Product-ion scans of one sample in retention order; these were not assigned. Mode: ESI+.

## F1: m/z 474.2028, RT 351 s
86.0934/7;124.0456/8;166.0829/8;169.0990/7;184.0675/11;188.0720/19;192.0332/8;194.0958/7;214.0486/8;221.9793/7;267.1144/8;282.1847/10;314.9861/8;315.1287/10;329.8731/8;341.2262/9;358.9739/8;361.1154/46;362.1294/11;370.6859/8;373.0670/7;392.9435/8;400.0886/8;414.2276/8;415.9658/7;426.1334/9;471.7139/10;474.1989/100

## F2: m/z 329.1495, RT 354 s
120.0873/11;128.1108/9;134.0623/14;148.0745/100;191.0502/10;209.1636/8;210.0831/9;213.1251/8;241.0182/8;241.1350/35;265.1246/9;267.0328/8;271.0381/6;271.1107/12;271.9970/11;280.0485/10;283.1493/6;284.1491/9;286.9667/6;287.0951/9;291.2140/10;293.1271/7;311.1363/33;312.1385/8;313.0947/6;313.1455/7;321.1322/12;329.1505/50

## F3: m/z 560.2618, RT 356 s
104.1092/3;159.0157/3;177.1286/3;185.1190/3;234.8999/3;252.0893/3;253.1402/7;319.1888/4;329.1850/3;337.2488/6;339.2792/3;369.1056/3;424.4536/3;430.8139/3;439.5352/3;444.2919/4;500.3126/3;506.2599/3;512.2336/3;524.2491/10;540.2238/4;544.7821/3;547.2555/3;555.2513/3;557.2507/8;557.4683/3;558.2440/7;560.2612/100

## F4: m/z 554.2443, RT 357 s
87.0558/2;107.0786/2;148.0029/3;184.0761/3;207.0437/2;277.0597/2;357.1086/2;358.9794/2;428.1181/3;434.4364/2;462.1800/2;471.1144/2;472.2612/2;474.1951/2;479.2471/3;482.1474/2;500.2152/12;501.2296/2;503.2494/3;518.2252/6;536.2304/10;537.2347/3;538.2797/9;550.8736/2;551.1862/2;551.7002/2;552.3361/2;554.2429/100

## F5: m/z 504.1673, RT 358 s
107.9921/10;130.0494/34;137.1270/8;145.0584/21;156.0665/14;174.0921/9;185.1046/11;199.0699/16;210.0140/14;211.0203/24;253.1284/8;258.1091/15;264.0239/21;265.0245/23;267.1111/8;271.1435/8;274.1017/11;294.1544/9;296.1346/12;313.1522/10;338.1531/12;339.0536/68;339.1392/12;340.0629/73;342.0666/10;463.1635/11;467.1587/8;504.1709/100

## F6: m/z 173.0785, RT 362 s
113.9742/6;128.9914/7;129.0595/11;130.9665/9;132.0042/8;137.0285/9;138.9967/8;141.0019/12;149.9375/14;150.0117/6;153.9629/9;154.9610/7;167.0295/9;170.1353/4;171.0665/15;173.0790/100

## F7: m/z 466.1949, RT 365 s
138.0538/13;167.1010/10;180.0790/10;189.1004/12;211.0728/10;227.1164/7;233.0923/8;247.0505/10;262.0868/8;288.0708/7;291.0475/9;291.1463/8;303.9595/7;304.1192/10;312.9177/9;321.1447/10;327.9570/8;342.1707/8;342.2196/8;372.6782/8;374.1046/9;375.1606/14;392.1655/9;405.2292/10;406.1773/22;448.1851/10;464.0859/10;466.1913/100

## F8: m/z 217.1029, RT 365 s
99.0447/13;100.9899/5;107.0830/10;132.9560/8;133.9560/9;154.9703/8;154.9981/10;158.1336/5;166.0365/11;170.0179/9;173.9581/6;174.9503/11;174.9911/19;177.0044/16;177.9566/10;184.0316/8;192.9692/12;193.0192/9;193.9802/6;198.1267/6;209.9810/8;217.1024/100

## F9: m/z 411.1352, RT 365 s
76.0051/11;90.0540/12;136.9732/13;137.0615/12;138.0919/10;152.9901/14;153.9995/100;155.0020/11;156.0008/14;213.0977/20;253.0842/12;260.1265/13;271.1082/25;272.1076/15;275.1273/12;282.1170/11;292.9954/11;295.1310/13;297.1068/13;299.1350/13;313.1443/45;314.1671/14;338.1442/13;351.1094/17;352.1008/13;361.9830/15;372.9971/14;409.2051/31

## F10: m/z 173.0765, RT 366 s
131.9771/11;139.0169/6;142.9488/9;148.9935/8;149.9465/8;150.0174/11;150.9389/8;155.9736/9;158.9739/11;161.0204/12;161.9995/5;173.0771/100

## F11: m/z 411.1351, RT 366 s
136.0731/8;136.9693/21;142.0819/12;152.9868/12;153.9982/100;167.1073/7;171.0941/7;176.1035/7;195.0987/6;197.0707/9;198.0712/7;203.0975/7;211.1192/10;212.1028/7;222.0398/7;258.1176/10;267.1149/12;313.1460/15;315.9936/7;324.1029/7;328.9688/7;344.1430/7;369.1866/9;376.2202/8;388.2088/11;393.1957/7;409.1868/10;411.1320/13

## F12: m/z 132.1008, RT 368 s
86.0067/8;86.0949/76;89.0121/8;108.9513/6;109.0328/10;111.0193/10;112.8442/4;123.0783/9;127.0140/6;132.0995/100

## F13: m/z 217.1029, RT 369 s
83.0855/7;100.9894/8;130.9916/4;133.9226/8;134.9667/9;139.0065/9;140.9924/8;141.9949/6;148.0053/11;156.9929/10;158.9361/8;177.0332/12;189.0100/13;194.9839/10;197.0933/11;201.0890/8;217.1028/100

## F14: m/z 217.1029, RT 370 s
98.9868/10;115.9564/7;128.9811/5;132.9592/5;148.0034/8;154.0594/11;158.9937/9;174.9621/6;176.0242/3;176.1061/6;176.9894/8;181.0121/7;196.0423/9;210.9897/5;217.1017/100

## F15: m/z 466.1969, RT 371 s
133.0851/4;184.0752/4;186.1296/4;212.0849/4;225.1015/8;233.0884/7;237.0900/5;250.1045/4;253.0976/5;257.1292/4;270.1246/4;271.1079/5;283.1482/4;285.0946/4;285.1210/6;289.1103/4;289.1351/4;293.1093/4;298.1288/4;313.1137/4;346.1590/5;362.1483/5;372.9861/4;378.1494/6;379.3069/5;406.1673/20;448.1804/4;466.1975/100

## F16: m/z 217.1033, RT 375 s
83.0905/8;86.0971/13;101.9855/14;109.0979/9;118.0739/7;121.0249/10;133.9305/6;147.0015/9;148.0360/7;158.0085/6;177.0179/7;177.1039/11;178.9973/6;181.0840/5;217.1043/100

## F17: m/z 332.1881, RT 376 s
95.0887/7;151.0570/5;160.9638/7;183.9893/7;184.0993/6;189.0222/5;200.0214/5;202.9952/5;212.1057/19;228.1947/7;233.1534/6;245.0506/5;247.0001/7;251.0975/5;256.0844/5;258.1219/19;260.0451/6;277.2041/7;295.7100/5;296.0456/5;299.2004/5;306.9721/5;312.0088/5;315.1624/10;316.1383/9;317.1979/7;330.2511/7;332.1886/100

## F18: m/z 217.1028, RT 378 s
97.9838/8;105.0677/7;125.9814/15;131.9431/10;133.9211/8;134.9645/12;140.0009/11;148.0121/21;150.9595/10;165.0227/8;173.9784/10;174.0995/10;174.9800/15;176.0215/9;176.9713/8;177.0223/11;186.0437/8;187.9966/10;190.0650/12;192.9920/25;198.0763/12;204.2462/8;214.1048/11;217.1036/100

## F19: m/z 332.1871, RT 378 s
86.0946/5;104.1030/4;119.0858/10;132.0085/8;134.0601/4;137.1331/7;143.9924/6;146.9268/5;152.0475/5;154.1202/13;169.0666/6;172.0876/4;183.1143/5;184.1151/6;212.1122/14;214.1242/4;227.1854/4;230.1193/12;245.1667/4;258.0046/6;258.1116/7;263.1003/6;273.9828/7;292.1402/7;295.3648/4;329.0029/6;330.2489/8;332.1885/100

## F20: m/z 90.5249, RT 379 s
77.9993/39;82.9956/15;87.0037/100;88.0232/9

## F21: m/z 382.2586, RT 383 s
79.0503/2;83.0802/2;84.0873/3;101.0726/2;105.0679/2;119.0842/4;130.0701/2;135.1176/5;151.1394/2;161.1291/4;162.1339/2;198.9783/3;202.9542/3;207.0167/2;232.1187/46;233.1211/2;235.1183/3;275.1299/3;286.9760/2;296.1154/3;297.1400/2;299.0890/2;311.1203/2;330.9927/2;333.1626/2;350.0167/2;375.0202/2;382.2594/100

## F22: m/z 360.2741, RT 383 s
85.0264/21;95.0843/3;103.0370/5;106.0354/3;135.0023/5;145.0457/6;147.1147/3;163.0807/3;178.9905/3;181.1565/6;205.0255/4;218.0559/3;242.0961/3;253.9623/4;276.9001/3;292.9778/3;300.1283/4;303.0662/4;308.0748/3;322.0659/4;323.2332/3;328.1027/4;329.1444/3;341.2549/3;342.1283/3;358.1754/4;358.2722/5;360.2749/100

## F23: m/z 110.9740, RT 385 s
77.9980/45;87.0042/100;88.9433/22;89.0771/19;90.0063/30;99.0110/96;106.0126/29;110.9770/53

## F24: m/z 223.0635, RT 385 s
98.9741/13;115.0083/20;121.9727/10;141.9528/16;149.1308/18;158.0197/15;163.0321/13;164.9134/16;176.0117/13;179.0421/12;192.9969/18;207.0296/54;208.0283/42;210.0201/16;219.1459/13;221.0329/12;223.0639/100

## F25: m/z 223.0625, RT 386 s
107.0826/11;119.0442/11;140.0008/12;149.1338/14;155.0056/5;158.0131/11;162.9569/8;178.0619/14;180.9694/17;181.0172/14;182.9362/8;182.9710/9;199.9917/22;203.0119/13;206.1629/11;207.0305/60;208.0132/11;208.0308/9;209.0067/17;223.0626/100

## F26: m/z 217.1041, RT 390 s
115.9601/15;128.9818/13;135.9272/12;140.9931/18;157.0221/15;163.0498/14;170.9828/8;173.1015/18;174.9531/9;175.9996/15;184.0128/17;192.9884/14;193.0285/11;194.9904/9;197.9761/8;211.0041/7;214.0294/18;217.1001/100

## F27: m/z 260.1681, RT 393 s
86.9976/8;125.0947/10;132.9513/6;134.0181/6;140.0006/8;140.9959/10;156.1810/13;158.0123/16;158.9236/7;159.0000/18;160.9882/11;177.0029/15;180.1343/9;185.9736/9;203.0789/7;217.0230/5;219.0249/7;223.0246/9;225.1832/6;230.0248/11;234.0115/5;235.0090/9;245.1358/8;247.0336/4;248.0088/7;255.9981/7;258.0020/8;260.1675/100

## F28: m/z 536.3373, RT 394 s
109.1000/5;119.0711/4;185.1205/4;189.1650/4;192.9795/4;199.0215/4;211.1451/4;237.1683/4;263.1760/4;268.1345/4;269.1794/5;285.1779/5;311.1018/4;363.2890/5;364.0490/4;379.2937/7;398.3061/4;408.9289/4;413.0635/5;449.0477/4;454.3015/4;501.2956/5;516.3085/5;517.2501/4;518.3303/36;519.3271/10;520.3328/7;536.3381/100

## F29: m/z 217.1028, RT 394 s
80.9483/6;98.9737/25;128.9796/13;131.0049/9;155.0355/8;163.0267/11;165.0111/10;167.0512/12;189.0583/10;192.9676/6;193.0238/12;193.9952/6;195.0200/10;201.1120/6;212.0038/8;215.1103/11;217.1025/100

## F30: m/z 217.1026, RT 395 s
111.9831/8;129.9768/9;135.1127/5;140.0036/10;140.9940/7;152.8950/6;174.9907/11;176.0018/7;176.0226/7;181.0155/14;182.0782/8;192.9867/9;196.0267/9;196.0911/11;217.1024/100

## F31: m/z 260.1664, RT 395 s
76.0196/8;83.0179/8;83.0828/6;98.9709/4;101.0423/9;116.0513/7;125.0911/8;139.9991/7;144.0574/10;146.0209/7;175.9822/8;178.9708/7;181.1203/6;182.9688/8;195.0161/7;213.0350/4;214.0011/7;214.1656/18;217.9668/4;217.9968/5;219.0230/10;237.0304/6;243.0921/5;243.1389/7;260.1673/100

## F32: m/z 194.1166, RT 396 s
118.9112/5;120.0774/11;134.0636/12;135.0164/10;135.0423/39;152.9453/6;155.0312/7;158.9908/7;164.9823/7;167.1193/8;170.9566/5;171.9890/7;184.9819/10;185.1030/11;194.1180/100

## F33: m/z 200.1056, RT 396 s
98.9756/18;106.0626/5;109.0514/10;116.9829/10;128.9381/4;128.9501/5;138.0563/6;143.9870/4;155.0152/4;156.0020/9;157.9950/7;158.1189/4;158.9949/5;159.9923/5;160.9641/4;169.0117/5;177.0009/5;177.0243/3;177.9503/7;181.9829/6;183.9937/5;193.9959/4;194.0438/4;195.0216/7;200.1066/100

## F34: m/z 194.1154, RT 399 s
121.0634/4;121.0869/5;125.9145/7;125.9674/3;133.0879/6;135.0424/41;136.9708/9;143.0814/7;147.0382/10;148.0001/9;154.9576/5;155.9979/7;170.9636/8;172.9916/5;178.0155/11;184.1899/7;190.7888/7;190.8483/4;190.8788/3;191.0989/9;194.1175/100

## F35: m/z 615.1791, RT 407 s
86.0980/4;120.0676/3;169.0959/4;217.0788/3;220.0600/2;254.1315/3;267.1080/2;271.1224/3;299.0312/3;312.0564/3;339.2747/3;376.1855/2;377.1014/2;387.6516/3;408.7799/3;481.1293/3;482.1135/3;496.1468/5;497.1540/13;498.1488/3;522.0363/2;522.4701/3;553.3182/2;556.1710/11;557.1682/7;612.5006/3;613.2096/3;615.1797/100

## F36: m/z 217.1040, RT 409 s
133.9655/8;134.1239/5;140.9941/16;147.9814/10;149.0060/17;156.0473/13;157.0099/12;174.9656/12;175.0778/7;185.9843/8;191.0412/12;193.0190/14;193.9721/8;194.9776/5;217.1049/100

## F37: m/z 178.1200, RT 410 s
119.0510/29;146.0562/12;158.9913/9;159.0093/12;178.1228/100

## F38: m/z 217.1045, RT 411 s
98.9732/4;115.9995/8;132.9545/9;142.9520/7;158.0094/6;159.0059/8;171.0793/8;176.0184/5;177.0033/7;184.0074/9;189.1236/8;193.0183/8;194.9840/9;207.1044/9;209.0771/11;215.1227/7;217.1043/100

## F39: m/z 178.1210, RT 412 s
119.0538/18;127.0101/15;127.0479/11;140.9944/9;150.0368/13;158.9917/12;164.0035/5;167.0225/12;170.0529/5;178.1211/100

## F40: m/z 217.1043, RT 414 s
98.9849/14;133.9292/9;140.0021/6;165.0072/3;174.9774/8;176.0244/7;180.9791/6;192.9948/5;201.1394/6;207.0173/7;217.1038/100

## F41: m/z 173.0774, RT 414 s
88.0107/15;104.0116/16;114.9945/9;121.0097/15;122.0465/17;126.9702/15;130.9977/16;131.9281/26;133.9266/12;149.9421/9;150.0109/19;156.0795/8;173.0783/100

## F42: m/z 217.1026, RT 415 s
84.9575/8;100.9901/4;115.9513/13;135.9202/7;148.0856/10;152.9710/8;159.0204/8;173.0048/5;174.9474/3;175.9850/7;177.0031/12;189.0302/7;191.9751/5;194.9569/7;195.0094/12;196.0919/10;202.0703/7;217.1025/100

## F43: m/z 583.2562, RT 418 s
104.1046/5;124.9991/3;131.0811/3;137.0173/5;174.1285/3;184.0749/23;224.0888/3;224.1239/4;226.1038/3;253.1298/4;269.1249/5;297.1220/50;298.1284/12;299.1409/6;347.1835/4;390.1821/3;451.0862/3;472.8801/3;495.2024/3;539.0016/5;548.3033/4;565.2349/3;566.2740/4;566.3183/35;567.3471/6;580.3660/4;581.3099/3;583.2557/100

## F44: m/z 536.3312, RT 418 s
79.0536/7;86.0923/10;104.1073/28;124.9978/7;173.0948/8;184.0721/100;201.0378/7;225.0036/7;249.9078/7;253.1376/7;269.1420/12;294.8303/7;366.7594/8;417.2572/8;417.8769/7;462.9667/7;469.9996/8;479.3253/10;480.1019/7;490.3446/8;493.8338/7;500.3043/7;518.3241/88;519.3260/19;520.3369/14;522.3600/10;534.3101/18;536.3392/59

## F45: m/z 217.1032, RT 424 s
83.0214/7;97.9895/11;98.9773/18;124.1189/9;128.9837/8;133.9261/13;151.9375/9;152.9734/7;153.9387/9;158.0131/7;174.9453/5;176.9771/6;177.1350/6;177.9897/20;179.9886/8;182.0265/9;184.0103/5;194.1071/9;195.0312/10;198.1026/7;199.1638/10;200.9982/8;206.0320/5;211.0060/9;217.1051/100

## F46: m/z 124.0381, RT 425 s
78.0327/4;80.0492/2;96.0313/3;99.9517/4;113.0288/3;117.9576/2;124.0377/100

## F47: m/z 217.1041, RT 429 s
86.0951/8;100.9859/5;105.0313/9;106.9265/6;110.9108/6;116.9551/7;128.9852/5;133.9301/5;133.9681/4;134.9623/5;144.0842/8;151.9270/5;170.9804/7;173.1338/7;174.9770/10;177.0079/8;181.0566/11;186.0176/12;187.9888/6;192.9986/7;193.0380/5;201.1140/4;205.0944/9;211.0496/11;217.1026/100

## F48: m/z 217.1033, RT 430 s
98.9734/11;112.9935/10;116.9896/7;133.9225/10;133.9641/7;142.9561/14;149.0123/13;152.9593/5;157.0095/13;160.0430/9;173.0780/7;174.9908/9;176.9736/11;178.0611/8;179.1456/11;183.0176/12;188.0030/11;193.0010/8;195.0139/6;198.1161/11;200.0915/10;202.0967/10;212.9939/10;214.0573/11;217.1038/100

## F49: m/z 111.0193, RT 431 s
77.9970/53;78.9988/23;83.9981/26;87.0052/38;88.0043/19;90.0075/28;97.0086/27;98.9877/21;99.0121/100;99.9458/13;109.0194/25

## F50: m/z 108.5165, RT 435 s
89.0030/65;96.0127/100;97.9492/57

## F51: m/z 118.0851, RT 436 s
76.9267/8;92.0121/10;92.9370/9;99.0079/9;115.0239/4;118.0853/100

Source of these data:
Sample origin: Mus musculus
MS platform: maXis
Sample: health: autism spectrum disorder model
Dataset: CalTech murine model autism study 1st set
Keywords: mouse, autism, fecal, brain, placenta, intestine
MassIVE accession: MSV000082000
